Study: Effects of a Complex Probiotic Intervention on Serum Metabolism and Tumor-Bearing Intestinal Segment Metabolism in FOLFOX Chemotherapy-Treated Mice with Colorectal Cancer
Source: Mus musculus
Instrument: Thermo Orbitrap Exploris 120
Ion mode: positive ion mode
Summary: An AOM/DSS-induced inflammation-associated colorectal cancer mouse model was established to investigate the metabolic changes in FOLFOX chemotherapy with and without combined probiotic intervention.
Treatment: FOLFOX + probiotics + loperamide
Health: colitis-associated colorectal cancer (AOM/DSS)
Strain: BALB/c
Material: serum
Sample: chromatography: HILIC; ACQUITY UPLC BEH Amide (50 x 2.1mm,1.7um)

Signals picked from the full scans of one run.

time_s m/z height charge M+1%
176 288.983 4.5e5 - -
176 88.076 3.7e5 - -
176 330.010 2.4e5 - -
176 160.037 2.2e5 - -
176 140.068 2.1e5 - -
176 99.092 2.1e5 - -
176 459.102 1.8e5 - -
176 273.006 1.7e5 - -
176 126.055 1.5e5 - -
176 74.060 1.5e5 - -
176 188.082 1.2e5 - -
176 158.996 1.1e5 - -
176 206.102 9.1e4 - -
176 125.071 8.9e4 - -
176 390.106 1.3e6 - -
176 282.013 3.7e5 - -
176 302.085 2.4e5 - -
176 202.108 2.2e5 - -
176 228.084 2.2e5 - -
176 307.026 2.0e5 - -
176 363.090 1.5e5 - -
176 279.048 1.3e5 - -
176 330.098 1.1e5 - -
176 131.090 9.2e4 - -
176 323.000 8.8e4 - -
176 85.076 8.5e4 - -
176 130.159 8.2e4 - -
176 266.173 7.9e4 - -
176 309.043 6.8e4 - -
176 138.103 6.8e4 - -
177 148.097 3.4e6 1 7
177 243.095 1.4e6 - -
177 127.098 1.3e6 1 5
177 406.079 1.2e6 - -
177 263.074 6.1e5 - -
177 114.066 5.5e5 - -
177 74.024 5.3e5 - -
177 359.125 4.7e5 1 17
177 180.049 2.7e5 - -
177 188.103 2.1e5 - -
177 259.069 2.0e5 - -
177 595.126 1.8e5 - -
177 349.073 1.7e5 - -
177 142.086 1.7e5 - -
177 288.087 1.5e5 - -
177 92.017 1.0e5 - -
177 116.986 9.6e4 - -
177 225.207 9.1e4 - -
177 116.082 6.9e4 - -
177 179.118 6.8e4 - -
177 216.134 6.7e4 - -
178 145.134 6.2e5 - -
178 269.111 5.0e5 - -
178 860.561 4.9e5 - -
178 274.274 2.6e5 - -
178 112.087 2.3e5 - -
178 318.059 2.1e5 - -
178 169.986 1.5e5 - -
178 188.176 1.3e5 - -
178 185.960 1.3e5 - -
178 184.090 1.2e5 - -
178 379.064 1.1e5 - -
178 184.045 9.7e4 - -
178 232.118 8.9e4 - -
178 292.127 7.1e4 - -
178 181.028 9.9e5 1 7
178 130.097 9.4e5 1 6
178 277.089 5.4e5 - -
178 262.165 4.6e5 - -
178 146.081 4.4e5 - -
178 337.090 4.4e5 - -
178 216.054 3.5e5 - -
178 196.023 3.5e5 - -
178 234.027 3.0e5 - -
178 200.077 2.7e5 - -
178 200.023 2.7e5 - -
178 285.085 2.5e5 - -
178 232.154 1.9e5 - -
178 309.138 1.4e5 - -
178 497.320 1.3e5 - -
178 236.023 1.1e5 - -
178 73.078 1.1e5 - -
178 332.134 1.0e5 - -
178 80.050 9.6e4 - -
178 141.005 8.9e4 - -
178 346.072 8.6e4 - -
178 570.458 8.4e4 - -
178 787.605 8.3e4 - -
178 279.094 8.2e4 - -
178 302.064 7.6e4 - -
178 337.142 7.3e4 - -
178 584.473 6.6e4 - -
179 144.102 1.3e6 - -
179 162.112 1.1e6 - -
179 375.098 7.6e5 1 15
179 188.128 5.9e5 - -
179 446.136 3.9e5 - -
179 262.038 3.7e5 - -
179 402.098 2.5e5 - -
179 380.256 2.3e5 - -
179 356.147 1.7e5 - -
179 304.061 1.6e5 - -
179 172.097 1.2e5 - -
179 197.140 1.1e5 - -
179 517.173 1.1e5 - -
179 198.124 1.1e5 - -
179 473.135 9.0e4 - -
179 308.101 8.8e4 - -
179 228.196 7.5e4 - -
180 293.063 2.2e6 - -
180 318.191 8.5e5 1 16
180 199.059 3.2e5 - -
180 259.165 1.6e5 - -
180 180.102 1.5e5 - -
181 156.042 1.3e6 - -
181 241.155 1.2e6 - -
181 267.110 1.0e6 - -
181 178.024 2.4e5 - -
181 279.110 2.1e6 - -
181 182.081 1.4e6 1 9
181 294.929 1.1e6 - -
181 257.993 7.2e5 - -
181 278.952 6.1e5 1 19
181 347.941 5.4e5 - -
181 201.934 3.6e5 - -
181 295.949 2.9e5 - -
181 249.964 2.8e5 - -
181 196.952 2.8e5 - -
181 256.982 2.1e5 - -
181 165.055 2.0e5 - -
181 205.121 1.9e5 - -
181 387.876 1.9e5 - -
181 312.902 1.8e5 - -
181 313.900 1.7e5 - -
181 373.978 1.7e5 - -
181 145.050 1.6e5 - -
181 409.183 1.0e5 - -
181 221.957 9.1e4 - -
181 259.958 9.0e4 - -
182 633.987 2.9e6 - -
182 96.928 2.1e6 - -
182 389.952 1.8e6 1 11
182 291.975 1.3e6 - -
182 316.920 1.2e6 - -
182 137.943 1.2e6 - -
182 392.906 1.0e6 1 10
182 218.943 1.0e6 - -
182 336.890 8.1e5 - -
182 166.951 6.8e5 - -
182 487.929 5.7e5 - -
182 376.929 5.5e5 1 24
182 429.887 5.3e5 - -
182 136.933 4.2e5 - -
182 490.883 4.1e5 - -
182 225.970 3.6e5 - -
182 293.973 3.1e5 - -
182 454.832 3.0e5 - -
182 274.910 3.0e5 - -
182 527.865 2.9e5 - -
182 194.905 2.8e5 - -
182 237.892 2.7e5 - -
182 112.896 2.7e5 - -
182 356.855 2.6e5 - -
182 512.741 2.5e5 - -
182 318.878 2.3e5 - -
182 376.825 2.3e5 - -
182 808.635 2.3e5 - -
182 416.895 2.0e5 - -
182 566.708 2.0e5 - -
182 362.905 2.0e5 - -
182 182.058 1.9e5 - -
182 208.014 1.8e5 - -
182 296.927 1.8e5 - -
182 770.678 1.6e5 - -
182 572.740 1.6e5 - -
182 220.941 1.5e5 - -
182 178.951 1.4e5 - -
182 572.883 1.3e5 - -
182 195.881 1.3e5 - -
182 122.924 1.3e5 - -
182 276.850 1.3e5 - -
182 136.931 1.2e5 - -
182 456.830 1.1e5 - -
182 323.947 1.1e5 - -
182 168.949 1.0e5 - -
182 178.863 8.3e4 - -
182 141.913 8.3e4 - -
183 583.890 2.3e6 - -
183 666.760 2.3e6 1 15
183 568.783 2.2e6 1 10
183 485.913 2.1e6 - -
183 493.075 1.7e6 - -
183 486.837 1.5e6 - -
183 764.737 1.3e6 - -
183 428.796 1.2e6 - -
183 330.819 1.2e6 - -
183 724.803 1.2e6 - -
183 192.907 1.1e6 - -
183 412.764 9.6e5 - -
183 584.815 8.9e5 - -
